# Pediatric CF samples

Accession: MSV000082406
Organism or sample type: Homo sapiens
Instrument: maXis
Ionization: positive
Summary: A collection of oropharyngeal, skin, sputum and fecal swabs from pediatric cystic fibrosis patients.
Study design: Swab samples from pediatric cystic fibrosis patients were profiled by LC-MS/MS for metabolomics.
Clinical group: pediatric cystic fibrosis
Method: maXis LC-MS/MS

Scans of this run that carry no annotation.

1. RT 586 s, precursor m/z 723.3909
dominant (50-100%): 723.391 | major (15-50%): 667.328 | minor (4-15%): 611.261 / 668.332 | trace (0-4%): 337.103 / 424.207 / 521.272 / 537.188 / 593.263 / 721.496

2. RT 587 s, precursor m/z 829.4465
dominant (50-100%): 829.447 | major (15-50%): 827.624 | minor (4-15%): 361.998 / 483.382 / 650.595 / 737.397 / 773.390 / 786.536 / 826.597 / 827.694

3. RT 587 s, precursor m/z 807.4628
dominant (50-100%): 283.262 | major (15-50%): 284.267 / 805.599 | minor (4-15%): 180.992 / 291.231 / 309.276 / 360.992 / 365.138 / 369.219 / 547.179

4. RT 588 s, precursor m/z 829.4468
dominant (50-100%): 829.444 | major (15-50%): 483.383 | minor (4-15%): 252.874 / 309.281 / 365.135 / 407.204 / 755.391 / 827.503 / 827.576 / 827.611

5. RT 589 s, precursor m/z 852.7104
dominant (50-100%): 283.261 | major (15-50%): 852.711 | minor (4-15%): 109.103 / 133.085 / 284.270 / 309.278 / 461.353 / 849.554 / 849.630 / 850.589

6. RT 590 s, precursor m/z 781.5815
dominant (50-100%): 175.132 / 779.459 | major (15-50%): 115.074 / 117.091 / 157.128 / 186.126 / 233.174 / 387.234 / 389.251 / 563.367

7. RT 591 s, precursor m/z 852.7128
dominant (50-100%): 283.264 | major (15-50%): 284.264 / 852.712 | minor (4-15%): 149.069 / 229.147 / 283.224 / 307.255 / 405.371 / 417.245 / 850.678

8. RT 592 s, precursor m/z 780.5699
dominant (50-100%): 117.092 / 157.122 / 175.133 / 233.172 / 291.218 | major (15-50%): 115.075 / 215.164 / 251.187 / 337.103 / 387.235

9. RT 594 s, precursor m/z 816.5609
dominant (50-100%): 595.275 / 816.562 | major (15-50%): 117.090 / 157.123 / 175.131 / 186.123 / 233.172 / 244.164 / 813.080 / 814.085

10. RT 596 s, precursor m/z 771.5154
dominant (50-100%): 769.608 / 771.512 | major (15-50%): 200.122 / 215.144 / 337.107 / 423.130 / 553.265 / 737.492 / 769.043 / 769.530

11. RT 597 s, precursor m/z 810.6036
dominant (50-100%): 117.090 / 175.133 / 186.123 / 233.173 / 291.216 | major (15-50%): 157.122 / 215.147 / 407.299 / 447.294 / 505.334

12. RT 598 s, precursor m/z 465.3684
dominant (50-100%): 465.375 | minor (4-15%): 97.103 / 121.104 / 133.097 / 133.121 / 135.112 / 147.116 / 259.055 / 275.209 / 337.110

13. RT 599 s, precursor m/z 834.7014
dominant (50-100%): 309.277 | major (15-50%): 277.210 / 834.692 | minor (4-15%): 310.278 / 365.127 / 369.005 / 397.070 / 639.329 / 735.387 / 831.550

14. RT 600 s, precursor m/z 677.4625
dominant (50-100%): 337.102 / 365.135 / 677.459 | major (15-50%): 366.140 | minor (4-15%): 209.078 / 227.124 / 338.108 / 505.346 / 675.473 / 675.521

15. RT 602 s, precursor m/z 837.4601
dominant (50-100%): 837.460 | major (15-50%): 309.278 | minor (4-15%): 133.083 / 310.276 / 311.296 / 312.295 / 834.650 / 834.708 / 835.472 / 835.609

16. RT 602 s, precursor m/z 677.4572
dominant (50-100%): 365.133 | major (15-50%): 337.102 / 366.137 | minor (4-15%): 199.167 / 227.202 / 229.140 / 338.106 / 497.397 / 674.521 / 675.453

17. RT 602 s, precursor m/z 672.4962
dominant (50-100%): 165.092 / 179.141 / 227.130 / 232.080 / 291.246 / 335.217 / 339.285 / 354.226 / 399.213 / 669.480

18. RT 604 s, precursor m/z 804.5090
dominant (50-100%): 283.261 / 341.013 / 359.023 | major (15-50%): 133.085 / 365.136 / 415.082 / 465.367 / 471.151 / 800.535 / 801.036

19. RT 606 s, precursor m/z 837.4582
dominant (50-100%): 837.458 | minor (4-15%): 309.275 / 310.281 / 835.484 | trace (0-4%): 115.076 / 233.178 / 538.267 / 640.335 / 834.655 / 834.716

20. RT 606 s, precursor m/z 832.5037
dominant (50-100%): 309.278 / 537.267 / 639.337 | major (15-50%): 335.148 / 435.199 / 481.202 / 538.271 / 611.331 / 640.347 / 641.334

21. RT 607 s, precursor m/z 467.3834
dominant (50-100%): 149.060 / 465.363 / 467.388 | major (15-50%): 283.261 / 284.261 / 401.299 | minor (4-15%): 81.070 / 95.083 / 180.991 / 339.261

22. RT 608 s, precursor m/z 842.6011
dominant (50-100%): 233.175 / 838.468 / 839.467 / 842.606 | major (15-50%): 117.091 / 157.120 / 175.130 / 447.289 / 839.647 / 840.465

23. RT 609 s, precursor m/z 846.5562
dominant (50-100%): 844.577 | major (15-50%): 355.027 | minor (4-15%): 175.135 / 373.035 / 411.092 / 447.289 / 506.343 / 563.378 / 621.417 / 843.571

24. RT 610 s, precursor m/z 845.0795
dominant (50-100%): 842.599 / 845.082 | major (15-50%): 175.132 / 186.122 / 233.173 / 389.252 / 505.331 / 563.375 / 621.416 / 842.099

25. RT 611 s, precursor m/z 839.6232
dominant (50-100%): 117.092 / 157.122 / 175.132 / 233.173 / 837.463 | major (15-50%): 186.124 / 244.167 / 291.216 / 447.293 / 839.631

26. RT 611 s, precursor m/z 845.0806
dominant (50-100%): 842.602 / 845.079 | major (15-50%): 175.133 / 186.124 / 215.144 / 244.166 / 273.185 / 389.252 / 842.099 / 843.103

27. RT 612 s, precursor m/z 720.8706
dominant (50-100%): 117.090 / 175.133 / 233.174 / 283.262 | major (15-50%): 157.120 / 447.294 / 505.330 / 563.378 / 621.409 / 717.491

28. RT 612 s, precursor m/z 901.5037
dominant (50-100%): 901.504 | minor (4-15%): 284.267 / 475.165 / 635.340 / 636.352 / 897.711 / 898.748 / 899.650 / 899.702 | trace (0-4%): 505.324

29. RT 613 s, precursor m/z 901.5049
dominant (50-100%): 901.503 | minor (4-15%): 283.260 / 284.274 / 309.273 / 337.245 / 635.341 / 741.595 / 845.461 / 898.683 / 899.621

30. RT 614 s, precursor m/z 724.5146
dominant (50-100%): 175.132 / 233.175 / 505.337 | major (15-50%): 117.093 / 283.261 / 438.288 / 563.377 / 564.389 / 621.427 / 679.462

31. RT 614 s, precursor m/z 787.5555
dominant (50-100%): 309.279 / 337.103 / 785.604 / 787.561 | major (15-50%): 310.281 / 365.131 / 588.525 / 784.215 / 784.872 / 785.547

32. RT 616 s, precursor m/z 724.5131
dominant (50-100%): 117.092 / 175.133 / 233.175 / 505.334 | major (15-50%): 244.169 / 273.186 / 284.266 / 389.252 / 447.296 / 563.375

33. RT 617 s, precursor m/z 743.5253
dominant (50-100%): 741.586 / 743.531 | major (15-50%): 309.276 / 397.380 / 740.590 | minor (4-15%): 133.106 / 207.101 / 227.198 / 678.590 / 679.598

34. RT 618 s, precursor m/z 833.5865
dominant (50-100%): 309.277 / 517.382 / 830.638 | major (15-50%): 186.122 / 233.178 / 291.218 / 310.278 / 337.104 / 519.400 / 830.056

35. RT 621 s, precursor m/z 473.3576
dominant (50-100%): 473.355 | major (15-50%): 171.138 / 337.104 / 471.332 | minor (4-15%): 133.087 / 191.105 / 217.121 / 227.181 / 257.191 / 297.101

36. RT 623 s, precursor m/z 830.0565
dominant (50-100%): 827.578 / 830.053 | major (15-50%): 115.076 / 175.132 / 337.101 / 505.334 / 518.387 / 826.627 / 827.087 / 828.066

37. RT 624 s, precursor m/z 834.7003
dominant (50-100%): 309.278 | minor (4-15%): 117.090 / 233.176 / 262.230 / 310.281 / 367.272 / 830.558 / 830.636 / 831.051 / 832.594

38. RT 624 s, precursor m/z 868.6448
dominant (50-100%): 117.092 / 175.132 | major (15-50%): 157.122 / 186.127 / 233.173 / 273.182 / 291.219 / 349.254 / 389.270 / 679.456

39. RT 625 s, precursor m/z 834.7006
dominant (50-100%): 309.276 | major (15-50%): 310.280 / 834.696 | minor (4-15%): 117.092 / 166.125 / 311.289 / 491.383 / 830.627 / 831.644 / 832.639

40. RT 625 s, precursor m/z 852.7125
dominant (50-100%): 283.262 | major (15-50%): 271.261 / 284.263 / 852.706 | minor (4-15%): 177.116 / 283.302 / 567.434 / 848.599 / 849.697 / 850.591

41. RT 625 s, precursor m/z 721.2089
dominant (50-100%): 175.131 / 233.176 / 283.264 | major (15-50%): 117.091 / 215.143 / 291.213 / 505.330 / 563.377 / 621.416 / 679.458

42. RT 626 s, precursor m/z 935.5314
dominant (50-100%): 935.537 | minor (4-15%): 175.034 / 175.133 / 279.240 / 323.271 / 414.026 / 653.281 / 822.242 / 863.534 / 933.684

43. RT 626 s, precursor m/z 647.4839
dominant (50-100%): 647.482 | major (15-50%): 337.104 | minor (4-15%): 185.132 / 227.202 / 333.207 / 335.207 / 388.254 / 391.243 / 520.404 / 645.464

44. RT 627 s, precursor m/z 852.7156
dominant (50-100%): 283.263 | major (15-50%): 284.264 / 852.712 | minor (4-15%): 117.091 / 175.097 / 277.226 / 327.290 / 397.345 / 565.417 / 850.714

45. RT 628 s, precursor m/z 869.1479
dominant (50-100%): 117.091 / 157.121 / 175.133 / 233.173 / 273.185 / 291.217 / 869.143 | major (15-50%): 215.145 / 244.164 / 407.299

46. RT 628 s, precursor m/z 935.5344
dominant (50-100%): 935.537 | major (15-50%): 395.023 / 413.034 / 469.089 / 525.152 | minor (4-15%): 396.020 / 470.096 / 526.169 / 581.220 / 582.215

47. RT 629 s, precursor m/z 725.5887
dominant (50-100%): 725.587 | major (15-50%): 186.121 / 233.174 / 389.250 / 409.269 / 447.294 | minor (4-15%): 117.090 / 175.134 / 563.375 / 621.418

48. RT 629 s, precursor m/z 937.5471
dominant (50-100%): 937.545 | major (15-50%): 935.529 | trace (0-4%): 395.026 / 413.040 / 414.040 / 415.051 / 525.154 / 526.168 / 527.180 / 934.662

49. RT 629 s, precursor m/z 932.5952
dominant (50-100%): 395.025 / 413.034 / 469.097 / 525.161 | major (15-50%): 411.017 / 414.042 / 467.070 / 526.167 / 581.221 / 655.296

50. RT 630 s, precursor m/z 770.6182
dominant (50-100%): 770.619 | major (15-50%): 284.262 | minor (4-15%): 89.060 / 199.168 / 260.237 / 293.219 / 337.108 / 411.408 / 459.333 / 768.566

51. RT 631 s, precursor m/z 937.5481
dominant (50-100%): 937.547 | major (15-50%): 935.533 | trace (0-4%): 395.024 / 396.028 / 413.033 / 414.045 / 470.096 / 525.156 / 526.168 / 767.409

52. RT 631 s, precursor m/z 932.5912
dominant (50-100%): 395.022 / 413.035 / 469.097 / 525.159 | major (15-50%): 393.014 / 411.017 / 523.142 / 655.297 / 711.359 / 841.495

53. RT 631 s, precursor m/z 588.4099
dominant (50-100%): 157.122 / 389.247 / 447.292 / 563.370 | major (15-50%): 186.121 / 227.125 / 307.186 / 448.289 / 505.333 / 564.388

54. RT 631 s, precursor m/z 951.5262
dominant (50-100%): 951.523 | major (15-50%): 949.546 | minor (4-15%): 163.074 / 310.278 / 337.092 / 853.582 / 873.593 / 874.129 / 874.593 / 948.535

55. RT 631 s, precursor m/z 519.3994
dominant (50-100%): 235.130 | major (15-50%): 517.385 / 519.399 | minor (4-15%): 217.124 / 233.112 / 236.133 / 237.135 / 283.269 / 365.140 / 516.448

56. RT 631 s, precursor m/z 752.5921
dominant (50-100%): 227.199 | minor (4-15%): 187.143 / 197.110 / 228.206 / 439.310 / 749.540 / 750.536

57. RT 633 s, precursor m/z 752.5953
dominant (50-100%): 227.200 / 752.605 | major (15-50%): 133.084 / 228.201 / 310.281 / 311.294 / 423.357 / 469.284 / 617.446 | minor (4-15%): 513.383

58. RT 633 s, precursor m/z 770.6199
dominant (50-100%): 770.618 | major (15-50%): 199.167 | minor (4-15%): 177.124 / 329.205 / 365.137 / 411.361 / 423.352 / 657.485 / 767.579 / 768.587

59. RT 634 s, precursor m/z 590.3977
dominant (50-100%): 587.548 / 590.401 | major (15-50%): 175.132 / 233.171 / 307.189 / 319.190 / 331.212 / 389.248 / 447.293 / 505.329

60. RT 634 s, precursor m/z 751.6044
dominant (50-100%): 751.611 | major (15-50%): 309.281 / 310.283 / 311.291 / 749.527 | minor (4-15%): 93.116 / 207.127 / 223.166 / 747.598 / 749.601

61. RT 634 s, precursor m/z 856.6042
dominant (50-100%): 233.173 / 854.633 | major (15-50%): 117.096 / 175.133 / 291.208 / 853.590 / 853.641 / 853.712 / 854.124 / 856.612

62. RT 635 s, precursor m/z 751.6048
dominant (50-100%): 751.601 | major (15-50%): 227.197 / 311.292 / 749.515 | minor (4-15%): 161.134 / 177.124 / 283.263 / 312.300 / 617.386 / 749.592

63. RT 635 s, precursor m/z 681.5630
dominant (50-100%): 337.105 / 365.135 | major (15-50%): 366.141 / 681.561 | minor (4-15%): 199.165 / 200.168 / 284.266 / 338.106 / 617.380 / 679.546

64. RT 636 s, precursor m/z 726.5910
dominant (50-100%): 726.592 | major (15-50%): 409.269 / 447.296 / 505.336 / 525.349 / 621.413 | minor (4-15%): 313.192 / 525.851 / 554.365 / 563.372

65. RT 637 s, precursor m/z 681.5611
dominant (50-100%): 365.134 | major (15-50%): 337.103 / 366.140 / 681.562 | minor (4-15%): 199.168 / 283.262 / 338.112 / 367.138 / 678.532 / 679.525

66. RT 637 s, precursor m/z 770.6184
dominant (50-100%): 770.614 | major (15-50%): 284.263 / 285.268 / 293.208 | minor (4-15%): 122.111 / 199.170 / 204.193 / 283.259 / 485.310 / 767.593

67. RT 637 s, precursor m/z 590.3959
dominant (50-100%): 389.252 / 590.394 | major (15-50%): 233.172 / 307.189 / 313.196 / 409.261 / 447.292 / 587.548 / 588.547 | minor (4-15%): 117.093

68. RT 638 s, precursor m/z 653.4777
dominant (50-100%): 337.103 | major (15-50%): 338.106 / 653.475 | minor (4-15%): 339.113

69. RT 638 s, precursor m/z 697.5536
dominant (50-100%): 697.549 | major (15-50%): 117.090 / 387.246 / 629.435 / 695.522 | minor (4-15%): 85.067 / 199.147 / 349.265 / 385.214 / 443.342

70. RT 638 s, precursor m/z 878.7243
dominant (50-100%): 309.277 / 874.602 / 875.107 | major (15-50%): 310.281 / 874.102 / 875.606 / 876.096 / 878.719 | minor (4-15%): 214.130 / 565.434

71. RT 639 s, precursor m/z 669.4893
dominant (50-100%): 669.495 | major (15-50%): 325.197 / 365.135 / 667.497 | minor (4-15%): 91.054 / 227.198 / 326.201 / 366.132 / 387.250 / 415.323

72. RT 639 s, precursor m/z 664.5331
dominant (50-100%): 227.199 | major (15-50%): 255.229 | minor (4-15%): 199.169 / 309.278 / 311.290 / 365.131 / 379.256 / 385.230 / 661.467 / 662.494

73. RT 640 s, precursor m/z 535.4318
dominant (50-100%): 282.275 | major (15-50%): 223.128 / 235.125 / 299.307 | minor (4-15%): 133.105 / 163.108 / 233.116 / 281.227 / 325.197 / 535.426

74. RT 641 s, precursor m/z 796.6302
dominant (50-100%): 796.627 | major (15-50%): 117.095 / 179.179 / 223.151 / 226.949 / 311.289 / 337.108 / 793.461 / 793.576 / 793.677

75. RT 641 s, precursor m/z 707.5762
dominant (50-100%): 365.135 | major (15-50%): 366.134 / 707.575 | minor (4-15%): 309.164 / 311.288 / 367.145 / 592.376 / 704.505 / 705.497 / 705.569

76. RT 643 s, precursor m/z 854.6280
dominant (50-100%): 854.631 | major (15-50%): 316.200 / 851.705 / 852.718 | minor (4-15%): 261.167 / 283.267 / 389.243 / 850.699 / 851.636 / 852.601

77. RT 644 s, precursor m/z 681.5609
dominant (50-100%): 365.134 / 681.560 | major (15-50%): 337.102 / 366.138 | minor (4-15%): 338.108 / 339.109 / 401.232 / 678.514 / 679.495 / 679.544

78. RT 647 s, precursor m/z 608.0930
dominant (50-100%): 233.173 / 389.251 / 447.290 / 563.383 | major (15-50%): 175.131 / 409.258 / 505.337 / 564.375 / 605.453 / 605.496

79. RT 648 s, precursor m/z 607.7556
dominant (50-100%): 117.091 / 447.292 / 505.333 | major (15-50%): 157.119 / 175.131 / 186.124 / 389.246 / 563.373 / 604.461 / 605.476

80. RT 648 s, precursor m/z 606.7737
dominant (50-100%): 117.091 / 175.134 / 233.177 / 389.252 / 447.296 / 505.332 | major (15-50%): 157.121 / 186.121 / 438.286 / 563.382

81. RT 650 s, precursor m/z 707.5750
dominant (50-100%): 365.134 / 707.575 | major (15-50%): 366.138 | minor (4-15%): 207.137 / 311.290 / 337.103 / 367.140 / 438.792 / 704.517 / 705.504

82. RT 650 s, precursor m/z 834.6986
dominant (50-100%): 309.277 / 764.563 | major (15-50%): 310.281 / 765.564 / 834.699 | minor (4-15%): 553.428 / 634.574 / 665.468 / 766.576 / 832.675

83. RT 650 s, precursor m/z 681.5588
dominant (50-100%): 365.134 / 681.559 | major (15-50%): 337.104 / 366.137 | minor (4-15%): 284.263 / 338.108 / 679.546

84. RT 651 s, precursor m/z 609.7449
dominant (50-100%): 233.175 / 447.288 / 505.334 / 563.372 / 609.739 | major (15-50%): 117.092 / 175.134 / 389.249 / 438.285 / 607.470

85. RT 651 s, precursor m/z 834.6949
dominant (50-100%): 309.278 / 764.557 | major (15-50%): 310.284 / 765.566 / 834.694 | minor (4-15%): 315.286 / 429.327 / 553.426 / 763.583 / 831.633

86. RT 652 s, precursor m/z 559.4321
dominant (50-100%): 275.161 | major (15-50%): 276.163 | minor (4-15%): 303.198 / 557.421 / 559.432

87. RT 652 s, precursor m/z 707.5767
dominant (50-100%): 365.134 / 707.576 | major (15-50%): 311.293 | minor (4-15%): 309.277 / 366.140 / 367.141 / 397.280 / 704.516 / 705.502

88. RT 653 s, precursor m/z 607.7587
dominant (50-100%): 175.132 / 389.248 / 447.292 / 505.335 / 563.376 | major (15-50%): 117.091 / 186.124 / 233.173 / 371.240 / 467.312

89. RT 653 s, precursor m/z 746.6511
dominant (50-100%): 309.279 | major (15-50%): 310.283 | minor (4-15%): 133.086 / 262.254 / 263.257 / 311.294 / 744.165

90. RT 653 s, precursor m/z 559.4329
dominant (50-100%): 275.162 | major (15-50%): 276.163 / 559.425 | minor (4-15%): 411.358 / 497.405 / 557.416

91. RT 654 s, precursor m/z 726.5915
dominant (50-100%): 726.593 | major (15-50%): 723.581 | minor (4-15%): 256.235 / 283.265 / 380.246 / 447.292 / 496.820 / 553.871 / 563.378 / 724.575

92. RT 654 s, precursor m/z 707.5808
dominant (50-100%): 365.136 / 707.582 | major (15-50%): 366.134 | minor (4-15%): 227.201 / 309.285 / 311.291 / 312.302 / 643.423 / 704.545 / 705.512

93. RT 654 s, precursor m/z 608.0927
dominant (50-100%): 117.092 / 175.134 / 233.174 / 389.252 / 447.293 / 505.335 / 563.375 | major (15-50%): 157.125 / 186.121 / 506.339

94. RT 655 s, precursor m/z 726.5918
dominant (50-100%): 726.590 | major (15-50%): 723.574 / 724.584 | minor (4-15%): 117.089 / 185.126 / 247.823 / 267.180 / 283.264 / 411.250 / 724.487

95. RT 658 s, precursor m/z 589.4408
dominant (50-100%): 305.172 | major (15-50%): 306.174 / 589.447 | minor (4-15%): 149.094 / 311.201 / 329.202 / 587.415 / 587.472 / 587.542

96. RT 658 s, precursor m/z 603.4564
dominant (50-100%): 319.185 | major (15-50%): 317.169 / 320.190 / 365.131 / 603.455 | minor (4-15%): 389.250 / 447.288 / 448.295 / 563.379 / 601.436

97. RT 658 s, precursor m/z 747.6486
dominant (50-100%): 309.276 | major (15-50%): 310.281 | minor (4-15%): 262.249 / 263.256 / 311.289 / 546.517 / 745.176 / 745.552 / 745.854

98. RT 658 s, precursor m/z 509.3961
dominant (50-100%): 227.141 | minor (4-15%): 105.065 / 158.108 / 174.142 / 228.186 / 256.263 / 258.304 / 311.282 / 365.130 / 375.253

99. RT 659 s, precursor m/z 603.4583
dominant (50-100%): 319.187 | major (15-50%): 317.172 / 320.190 / 603.456 | minor (4-15%): 365.135 / 389.254 / 447.291 / 505.337 / 563.376 / 601.440

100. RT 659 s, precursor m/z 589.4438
dominant (50-100%): 305.172 | major (15-50%): 589.441 | minor (4-15%): 123.078 / 145.101 / 279.164 / 306.175 / 330.214 / 587.434 / 587.476 / 587.554

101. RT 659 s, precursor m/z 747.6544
dominant (50-100%): 309.278 | major (15-50%): 310.281 | minor (4-15%): 262.251 / 311.287 / 745.539 / 745.852 / 747.646

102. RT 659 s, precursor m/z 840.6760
dominant (50-100%): 227.199 / 840.679 | major (15-50%): 228.203 / 283.255 / 795.569 | minor (4-15%): 177.113 / 612.937 / 837.568 / 837.611 / 838.622

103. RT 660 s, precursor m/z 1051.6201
dominant (50-100%): 1051.613 | major (15-50%): 1049.606 | minor (4-15%): 454.025 | trace (0-4%): 147.114 / 264.215 / 307.277 / 419.747 / 532.417 / 639.228 / 641.244

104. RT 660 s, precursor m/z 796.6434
dominant (50-100%): 227.200 / 796.644 | major (15-50%): 117.089 | minor (4-15%): 291.216 / 311.293 / 337.102 / 483.380 / 583.438 / 629.451 / 794.493

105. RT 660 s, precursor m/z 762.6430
dominant (50-100%): 283.263 | major (15-50%): 307.262 | minor (4-15%): 284.264 / 308.264 / 309.276 / 310.281 / 323.257 / 445.234 / 629.451

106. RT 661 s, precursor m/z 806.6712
dominant (50-100%): 307.262 | major (15-50%): 283.259 / 308.270 / 323.259 / 802.612 / 803.607 / 804.612 / 806.682 | minor (4-15%): 173.121 / 284.269

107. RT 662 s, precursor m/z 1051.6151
dominant (50-100%): 1051.613 | major (15-50%): 1049.595 | minor (4-15%): 232.110 / 453.023 / 454.036 / 471.053 / 696.282 | trace (0-4%): 233.180 / 419.333 / 565.150

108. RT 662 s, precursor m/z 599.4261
dominant (50-100%): 319.187 / 443.346 | major (15-50%): 151.113 / 411.365 / 444.349 | minor (4-15%): 179.108 / 291.188 / 317.173 / 485.355 / 597.479

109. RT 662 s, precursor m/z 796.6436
dominant (50-100%): 227.199 | major (15-50%): 796.637 | minor (4-15%): 175.143 / 177.113 / 228.202 / 389.254 / 447.294 / 729.374 / 793.614 / 794.604

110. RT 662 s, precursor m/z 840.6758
dominant (50-100%): 227.199 | major (15-50%): 228.200 / 840.670 | minor (4-15%): 133.086 / 283.262 / 310.282 / 447.287 / 836.611 / 837.595 / 837.704

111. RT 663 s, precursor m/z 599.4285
dominant (50-100%): 319.188 / 443.345 | major (15-50%): 444.352 | minor (4-15%): 151.115 / 167.112 / 205.078 / 411.354 / 485.357 / 486.363 / 599.429

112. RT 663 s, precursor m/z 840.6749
dominant (50-100%): 227.201 | major (15-50%): 228.205 / 840.663 | minor (4-15%): 233.154 / 264.177 / 271.187 / 283.266 / 284.262 / 359.283 / 837.601

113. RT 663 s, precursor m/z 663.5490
dominant (50-100%): 663.552 | major (15-50%): 311.294 / 365.136 | minor (4-15%): 81.068 / 218.918 / 283.266 / 312.298 / 325.194 / 660.484 / 661.487

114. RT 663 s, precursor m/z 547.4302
dominant (50-100%): 235.131 | major (15-50%): 217.116 / 233.113 / 261.147 / 337.113 / 545.420 / 547.429 | minor (4-15%): 137.094 / 205.046 / 253.146

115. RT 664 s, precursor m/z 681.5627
dominant (50-100%): 365.135 / 681.562 | major (15-50%): 337.102 / 366.139 / 679.546 | minor (4-15%): 284.269 / 338.107

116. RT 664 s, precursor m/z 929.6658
dominant (50-100%): 929.670 | major (15-50%): 157.122 / 159.138 / 175.131 / 186.125 / 233.174 / 621.419 / 737.494 / 926.701 / 927.192

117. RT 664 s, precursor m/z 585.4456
dominant (50-100%): 301.177 | major (15-50%): 302.179 / 585.446 | minor (4-15%): 205.159 / 261.148 / 299.164 / 303.189 / 309.277 / 329.203 / 583.453

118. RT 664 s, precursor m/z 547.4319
dominant (50-100%): 235.130 | major (15-50%): 545.415 | minor (4-15%): 135.112 / 217.115 / 233.111 / 236.139 / 261.148 / 337.107 / 419.334 / 544.390
